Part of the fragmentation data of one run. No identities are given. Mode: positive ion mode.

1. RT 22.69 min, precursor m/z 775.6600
{"MZ": [184.0074,185.0193,186.1143,651.5327,757.5914], "rel_int": [1000,232,86,45,168]}

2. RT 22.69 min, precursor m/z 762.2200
{"MZ": [149.0449,151.0417,184.0733,185.0771,221.0845,223.0812,281.0511,282.0521,283.0485,299.0614,300.0626,301.0588,343.0155,357.0672,361.0265,417.0353,418.0367,638.5844], "rel_int": [296,133,1000,107,199,129,190,158,316,142,113,190,232,143,212,212,115,623]}

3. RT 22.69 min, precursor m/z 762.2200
{"MZ": [184.1398,281.0649,282.0947,283.0492,284.0869,285.0470,301.1538,342.9709,357.1928,430.1178,431.0681,432.0820,433.1017,504.0932,505.0847,506.0865,507.0782,638.5910], "rel_int": [153,250,211,372,117,88,77,78,67,87,204,142,129,68,350,182,344,1000]}

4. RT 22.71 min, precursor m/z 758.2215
{"MZ": [147.0657,149.0450,184.0735,207.0326,221.0846,225.0431,239.0955,281.0515,285.0097,299.0621,326.9657,341.0180,344.9767,355.0705,359.0290,415.0373,429.0889,475.0039], "rel_int": [204,653,152,101,513,285,141,1000,124,674,118,745,167,473,522,584,176,80]}

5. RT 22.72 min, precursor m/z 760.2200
{"MZ": [149.0449,184.0733,221.0843,225.0431,281.0513,282.0515,283.0481,299.0620,301.0591,341.0174,342.0169,343.0159,355.0699,357.0681,359.0280,361.0260,415.0366,417.0354], "rel_int": [423,1000,228,168,454,189,205,322,161,243,132,244,144,150,183,172,177,232]}

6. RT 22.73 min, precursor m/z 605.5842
{"MZ": [264.0992,299.1993,346.2762,569.5140,570.4958,587.4628,588.4766], "rel_int": [54,784,668,89,958,208,1000]}

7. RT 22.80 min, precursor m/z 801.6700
{"MZ": [184.0060,185.0196,186.0340,782.6057,783.6203], "rel_int": [1000,159,42,86,138]}

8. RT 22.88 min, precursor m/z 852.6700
{"MZ": [183.9917,184.9973,186.0567,792.5158,793.5199], "rel_int": [1000,237,56,104,276]}

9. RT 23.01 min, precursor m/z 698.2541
{"MZ": [147.0656,149.0449,167.0556,207.0324,209.0117,221.0845,225.0429,239.0952,281.0513,295.1032,299.0617,355.0700,369.1219], "rel_int": [141,470,58,218,43,1000,594,313,400,322,281,97,137]}

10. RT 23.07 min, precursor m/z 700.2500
{"MZ": [147.0657,149.0449,207.0327,221.0845,222.0843,223.0808,225.0430,226.0433,227.0396,239.0951,281.0510,282.0512,283.0486,295.1030,296.1043,297.1000,299.0610,301.0605], "rel_int": [160,595,177,1000,226,300,625,151,209,255,312,137,192,231,107,108,214,116]}

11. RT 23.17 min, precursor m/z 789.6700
{"MZ": [184.0211,185.0203,185.9984,770.7001,771.6305], "rel_int": [1000,252,56,97,170]}

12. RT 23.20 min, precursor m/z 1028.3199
{"MZ": [163.0601,223.0639,237.0795,238.0799,239.0757,311.0975], "rel_int": [41,52,1000,226,162,72]}

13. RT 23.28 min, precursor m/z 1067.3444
{"MZ": [955.3842,1011.4196,1048.8408,1049.8765], "rel_int": [289,1000,56,65]}

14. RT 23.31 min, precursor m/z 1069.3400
{"MZ": [764.1797,787.3618,788.5899,798.6524,807.9116,825.6722,835.7224,881.7790,957.4673,967.8034,1009.4339,1011.5932,1012.7645,1013.4943,1033.6312,1037.8699,1050.9379,1051.6953], "rel_int": [288,263,338,446,361,413,271,494,332,307,564,582,426,1000,288,311,824,919]}

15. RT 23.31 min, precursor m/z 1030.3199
{"MZ": [109.1413,223.0642,224.0647,224.8013,237.0795,238.0799,239.0759,240.0770,328.7550,357.0762,573.3835,783.0604,894.3030,914.7393,948.6398], "rel_int": [46,52,42,48,1000,441,439,54,44,48,43,52,46,45,47]}

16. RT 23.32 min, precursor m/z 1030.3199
{"MZ": [237.0056,238.0396,980.4093,981.1902], "rel_int": [78,54,283,1000]}

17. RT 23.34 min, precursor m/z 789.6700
{"MZ": [183.9856,184.9666,185.9673,771.5760], "rel_int": [1000,260,88,182]}

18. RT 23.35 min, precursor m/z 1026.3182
{"MZ": [237.0945,755.0917,975.9445,977.1335], "rel_int": [130,71,82,1000]}

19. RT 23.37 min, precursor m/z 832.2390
{"MZ": [147.0657,149.0449,207.0323,221.0844,225.0429,239.0951,266.9989,281.0512,285.0097,299.0617,326.9660,341.0176,344.9762,355.0700,359.0287,400.9846,415.0369,429.0883], "rel_int": [94,296,61,505,160,150,115,479,191,325,64,285,74,1000,179,123,249,59]}

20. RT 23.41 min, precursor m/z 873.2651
{"MZ": [283.2421,309.2266,607.3956,674.6092,689.5851,731.4962,756.9986,771.8804,772.6779,799.6010,812.5884,813.6576,814.4053,826.6971,838.5016,843.5409,854.7711,855.7412], "rel_int": [84,102,65,63,143,89,117,68,65,88,137,1000,283,162,92,167,373,272]}

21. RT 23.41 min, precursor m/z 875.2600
{"MZ": [184.1315,639.3417,669.6595,692.6169,716.4993,757.1291,805.3152,812.9050,814.5782,815.6189,816.5582,821.6385,833.2188,835.6501,836.8077,837.9643,846.6980,858.4785], "rel_int": [186,111,62,643,68,48,53,66,93,1000,365,156,57,301,71,68,86,53]}

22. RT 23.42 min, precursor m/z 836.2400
{"MZ": [146.9819,357.0675,652.6010,653.6049,776.5945,777.5972], "rel_int": [125,55,1000,229,415,87]}

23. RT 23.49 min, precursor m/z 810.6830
{"MZ": [146.9818,184.0732,264.2684,626.5845,627.5884,750.5794,751.5817,810.6710], "rel_int": [175,506,63,395,1000,116,401,93]}

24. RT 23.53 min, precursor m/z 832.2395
{"MZ": [147.0657,149.0449,184.0736,221.0844,225.0429,239.0948,266.9991,281.0514,285.0099,299.0619,326.9657,341.0179,344.9762,355.0701,359.0289,400.9853,415.0376,429.0887], "rel_int": [97,330,75,498,167,122,103,470,198,327,62,287,70,1000,174,140,245,55]}

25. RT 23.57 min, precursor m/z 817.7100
{"MZ": [184.0101,185.0018,185.9816,757.4801,799.6044,800.5677], "rel_int": [1000,282,111,50,198,41]}

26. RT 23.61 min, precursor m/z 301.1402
{"MZ": [125.0058,127.0850,137.0234,171.1898,173.1313,185.0526,227.1021,235.1195,237.2650,240.1898,241.1935,245.0457,255.1768,256.0039,257.1287,265.1017,283.1591,284.0662], "rel_int": [106,65,45,146,45,196,62,69,56,1000,207,82,61,42,76,87,694,241]}

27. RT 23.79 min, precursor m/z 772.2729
{"MZ": [147.0657,149.0450,167.0557,207.0325,209.0120,221.0846,225.0431,239.0952,281.0514,295.1033,299.0620,355.0704,369.1220], "rel_int": [146,448,52,199,46,1000,573,298,424,198,264,99,78]}

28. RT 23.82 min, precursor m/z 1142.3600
{"MZ": [311.2730,409.1758,629.5745,806.6913,853.6487,900.7479,986.6692,988.6049,1044.1370,1063.9679,1077.1278,1081.8525,1082.9045,1084.7677,1089.6127,1123.3888,1125.0962,1133.4390], "rel_int": [221,219,420,750,225,361,241,448,726,248,406,1000,605,230,340,714,402,393]}

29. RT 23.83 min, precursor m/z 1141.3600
{"MZ": [519.5508,616.3021,727.5555,857.5284,893.9014,901.3650,918.5070,958.5262,980.1403,982.7862,1009.7532,1064.2096,1067.9067,1080.9976,1081.9048,1094.0922,1122.8116,1123.6079], "rel_int": [229,214,400,819,538,392,619,360,245,552,223,298,246,345,568,237,1000,750]}

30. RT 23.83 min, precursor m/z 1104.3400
{"MZ": [149.0449,163.0605,207.0698,223.0632,237.0794,238.0802,239.0760,240.0782], "rel_int": [40,57,41,66,1000,372,359,75]}

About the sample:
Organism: Homo sapiens
Acquired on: LTQ Velos ETD
Method: LC-MS/MS lipidomics, positive mode
Material: blood plasma
Clinical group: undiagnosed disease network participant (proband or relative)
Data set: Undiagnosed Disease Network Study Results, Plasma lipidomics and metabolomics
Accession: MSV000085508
